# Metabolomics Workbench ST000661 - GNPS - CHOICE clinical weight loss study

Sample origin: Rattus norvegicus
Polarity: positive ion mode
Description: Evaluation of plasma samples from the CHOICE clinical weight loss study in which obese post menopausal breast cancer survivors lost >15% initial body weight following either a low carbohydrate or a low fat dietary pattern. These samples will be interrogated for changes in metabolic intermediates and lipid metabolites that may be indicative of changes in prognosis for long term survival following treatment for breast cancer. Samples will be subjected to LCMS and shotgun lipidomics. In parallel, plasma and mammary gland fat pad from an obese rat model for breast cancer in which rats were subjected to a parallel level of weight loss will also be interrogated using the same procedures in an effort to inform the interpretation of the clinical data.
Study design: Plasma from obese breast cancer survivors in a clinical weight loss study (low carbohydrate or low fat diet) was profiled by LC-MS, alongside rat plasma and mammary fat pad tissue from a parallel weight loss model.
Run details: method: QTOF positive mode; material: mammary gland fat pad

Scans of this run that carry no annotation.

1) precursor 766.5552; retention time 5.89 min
184.073 → 3; 185.078 → 1; 186.075 → 1; 261.230 → 2; 265.253 → 1; 277.217 → 1; 341.306 → 2; 433.291 → 1; 437.323 → 3; 449.296 → 3; 465.283 → 1; 470.355 → 1; 493.321 → 1; 575.488 → 1; 575.507 → 1; 577.523 → 16; 581.524 → 1; 583.465 → 2; 599.501 → 6; 615.500 → 5; 623.491 → 1; 625.519 → 17; 627.531 → 1; 631.458 → 1; 697.540 → 1; 707.474 → 2; 708.548 → 4; 708.582 → 1; 713.533 → 1; 715.563 → 2; 731.542 → 1; 748.546 → 1; 748.571 → 4; 749.546 → 1; 764.108 → 1; 766.547 → 100

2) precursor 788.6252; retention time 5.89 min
603.536 → 100; 647.505 → 16

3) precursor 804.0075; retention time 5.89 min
184.073 → 7; 263.240 → 4; 352.288 → 6; 603.535 → 100; 631.514 → 4; 647.493 → 4; 745.556 → 7

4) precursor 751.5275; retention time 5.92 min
125.000 → 5; 184.074 → 89; 185.076 → 7; 245.233 → 4; 339.292 → 17; 359.257 → 5; 363.245 → 5; 390.306 → 5; 392.297 → 7; 393.294 → 4; 566.528 → 11; 568.514 → 16; 603.531 → 4; 610.488 → 27; 624.506 → 9; 625.515 → 100; 692.493 → 29; 692.521 → 6; 716.548 → 7; 744.570 → 4; 749.166 → 3

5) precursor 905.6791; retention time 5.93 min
341.307 → 8; 342.309 → 7; 611.465 → 3; 613.500 → 4; 627.535 → 23; 628.536 → 100; 651.460 → 3; 653.552 → 32; 887.581 → 9; 887.674 → 8; 888.564 → 7; 888.592 → 8; 905.675 → 96

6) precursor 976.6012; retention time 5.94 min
184.074 → 11; 782.569 → 100; 976.609 → 20

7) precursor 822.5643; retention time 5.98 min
184.074 → 2; 277.218 → 1; 337.276 → 2; 341.305 → 3; 383.242 → 1; 423.271 → 1; 449.290 → 1; 493.387 → 2; 505.351 → 3; 522.350 → 1; 523.353 → 2; 533.421 → 1; 536.329 → 1; 603.542 → 2; 615.498 → 2; 623.505 → 8; 627.535 → 24; 633.497 → 1; 649.530 → 1; 764.528 → 12; 787.602 → 2; 787.621 → 1; 804.578 → 1; 805.605 → 1; 805.634 → 2; 819.927 → 1; 822.571 → 100

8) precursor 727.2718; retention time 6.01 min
239.143 → 16; 299.245 → 9; 489.057 → 46; 585.465 → 37; 586.501 → 100; 601.536 → 51

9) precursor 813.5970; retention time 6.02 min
341.306 → 6; 342.310 → 5; 627.535 → 14; 628.539 → 100

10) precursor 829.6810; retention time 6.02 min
184.073 → 38; 341.305 → 7; 342.310 → 7; 505.365 → 4; 547.359 → 3; 573.379 → 3; 624.502 → 8; 627.542 → 12; 628.534 → 30; 629.536 → 14; 645.488 → 8; 646.489 → 56; 655.575 → 3; 656.567 → 15; 769.481 → 5; 769.570 → 3; 770.482 → 63; 771.570 → 15; 811.609 → 21; 812.572 → 11; 812.604 → 4; 829.676 → 100

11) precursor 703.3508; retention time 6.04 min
125.002 → 7; 184.073 → 100; 561.474 → 4; 562.490 → 34; 685.560 → 3

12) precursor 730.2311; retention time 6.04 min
124.999 → 7; 184.073 → 100; 185.078 → 4; 711.589 → 6; 727.607 → 6

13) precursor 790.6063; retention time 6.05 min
184.073 → 17; 603.535 → 13; 604.540 → 22; 605.542 → 100; 649.519 → 35; 732.555 → 43

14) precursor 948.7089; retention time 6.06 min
184.073 → 2; 275.202 → 2; 291.199 → 2; 293.214 → 6; 313.271 → 4; 367.259 → 2; 575.354 → 2; 589.474 → 5; 599.512 → 3; 601.453 → 5; 603.466 → 14; 605.465 → 4; 639.408 → 2; 641.450 → 3; 657.439 → 8; 692.453 → 2; 695.457 → 3; 699.511 → 2; 732.570 → 4; 754.538 → 19; 754.579 → 2; 772.545 → 2; 773.553 → 3; 813.567 → 2; 830.647 → 2; 839.634 → 3; 879.668 → 5; 895.647 → 3; 895.670 → 7; 897.675 → 4; 897.710 → 3; 913.661 → 10; 913.702 → 2; 913.732 → 2; 930.693 → 6; 948.715 → 100

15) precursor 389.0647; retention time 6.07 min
116.969 → 38; 134.981 → 6; 195.036 → 100; 371.056 → 17; 389.064 → 12

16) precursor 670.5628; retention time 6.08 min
109.101 → 3; 123.119 → 3; 245.232 → 3; 263.240 → 9; 265.247 → 7; 337.273 → 11; 339.289 → 56; 353.281 → 8; 371.106 → 5; 447.412 → 8; 479.374 → 23; 493.387 → 35; 493.411 → 16; 495.422 → 6; 507.408 → 22; 507.438 → 6; 601.519 → 68; 601.547 → 2; 619.529 → 58; 670.570 → 100

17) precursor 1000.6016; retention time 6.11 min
184.071 → 17; 275.225 → 4; 355.070 → 7; 371.097 → 10; 429.084 → 6; 445.118 → 11; 467.380 → 5; 495.477 → 5; 806.572 → 100; 931.697 → 5; 965.692 → 7; 982.706 → 10; 982.744 → 15; 1000.601 → 42

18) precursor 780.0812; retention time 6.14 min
86.099 → 4; 125.001 → 14; 166.063 → 10; 184.074 → 100; 496.337 → 5; 502.318 → 5; 758.569 → 29; 758.595 → 20; 759.589 → 12; 760.581 → 4

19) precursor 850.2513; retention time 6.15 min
207.035 → 2; 221.084 → 2; 223.065 → 5; 267.000 → 10; 281.051 → 17; 297.086 → 4; 341.018 → 20; 355.070 → 66; 371.103 → 37; 415.034 → 3; 429.089 → 22; 445.121 → 22; 503.102 → 8; 519.141 → 4; 815.215 → 15; 850.252 → 100

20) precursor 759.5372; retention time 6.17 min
125.001 → 7; 184.074 → 100; 185.077 → 32; 757.168 → 9

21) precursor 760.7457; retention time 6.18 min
125.001 → 6; 184.074 → 100; 185.076 → 50; 186.078 → 24; 758.167 → 10

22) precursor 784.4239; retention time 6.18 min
125.000 → 4; 184.074 → 100; 185.076 → 26; 186.078 → 9; 782.092 → 4

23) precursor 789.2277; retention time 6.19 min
184.075 → 5; 185.075 → 4; 186.079 → 4; 603.535 → 100; 604.537 → 58

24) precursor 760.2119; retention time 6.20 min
125.000 → 6; 184.073 → 100; 185.076 → 16

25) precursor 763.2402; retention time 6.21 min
124.999 → 8; 125.005 → 4; 184.073 → 100; 185.078 → 47; 186.077 → 23; 187.079 → 8; 577.522 → 8; 578.538 → 5; 623.507 → 6

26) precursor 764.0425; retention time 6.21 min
184.073 → 18; 185.079 → 7; 186.075 → 5; 187.081 → 9; 578.521 → 7; 623.504 → 100

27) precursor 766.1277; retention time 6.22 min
623.498 → 7; 624.505 → 100; 625.514 → 19

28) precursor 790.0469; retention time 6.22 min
478.335 → 4; 502.325 → 4; 603.535 → 14; 604.536 → 100; 649.510 → 8; 790.048 → 32

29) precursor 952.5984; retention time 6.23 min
184.073 → 15; 758.570 → 100; 952.597 → 17

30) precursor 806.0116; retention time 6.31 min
124.997 → 5; 184.071 → 100; 185.076 → 17; 186.085 → 48; 603.533 → 49; 603.560 → 16; 620.555 → 43; 747.559 → 70; 784.573 → 48; 785.582 → 18; 785.602 → 48; 785.632 → 24

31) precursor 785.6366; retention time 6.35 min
86.099 → 4; 125.000 → 9; 184.074 → 100; 184.855 → 4; 185.076 → 37; 783.098 → 14

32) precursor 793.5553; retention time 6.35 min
125.000 → 5; 184.073 → 53; 185.076 → 17; 605.549 → 5; 606.555 → 38; 607.557 → 31; 608.560 → 100; 651.529 → 7; 652.531 → 16; 785.587 → 23

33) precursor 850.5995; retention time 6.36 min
184.074 → 27; 221.083 → 2; 223.063 → 1; 266.998 → 2; 281.048 → 4; 324.983 → 3; 341.017 → 6; 341.032 → 2; 355.070 → 21; 371.103 → 11; 429.090 → 4; 429.121 → 3; 445.124 → 10; 490.310 → 2; 498.366 → 1; 519.145 → 1; 547.484 → 1; 570.395 → 2; 577.126 → 2; 603.534 → 3; 609.524 → 7; 625.514 → 1; 627.541 → 5; 655.562 → 34; 815.215 → 4; 815.596 → 2; 832.579 → 5; 833.598 → 1; 834.589 → 11; 850.606 → 100

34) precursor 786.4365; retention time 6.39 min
125.001 → 4; 184.074 → 100; 185.077 → 29; 186.078 → 11; 784.098 → 5

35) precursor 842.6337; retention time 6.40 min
184.074 → 5; 655.568 → 18; 656.570 → 22; 657.574 → 100; 784.588 → 30

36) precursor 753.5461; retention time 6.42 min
146.982 → 5; 183.045 → 6; 184.075 → 5; 269.228 → 4; 341.308 → 18; 449.302 → 3; 530.541 → 5; 570.524 → 75; 612.534 → 7; 627.532 → 100; 655.552 → 7; 694.516 → 93; 735.466 → 4; 751.200 → 4

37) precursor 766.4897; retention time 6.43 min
184.074 → 29; 339.291 → 14; 625.520 → 100

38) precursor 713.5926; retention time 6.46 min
184.074 → 15; 264.266 → 1; 325.273 → 5; 338.272 → 3; 713.587 → 100

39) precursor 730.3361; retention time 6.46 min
124.997 → 4; 184.073 → 100; 604.540 → 31

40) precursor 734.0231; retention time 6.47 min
124.999 → 6; 184.073 → 100; 185.076 → 26; 186.077 → 10; 715.600 → 3
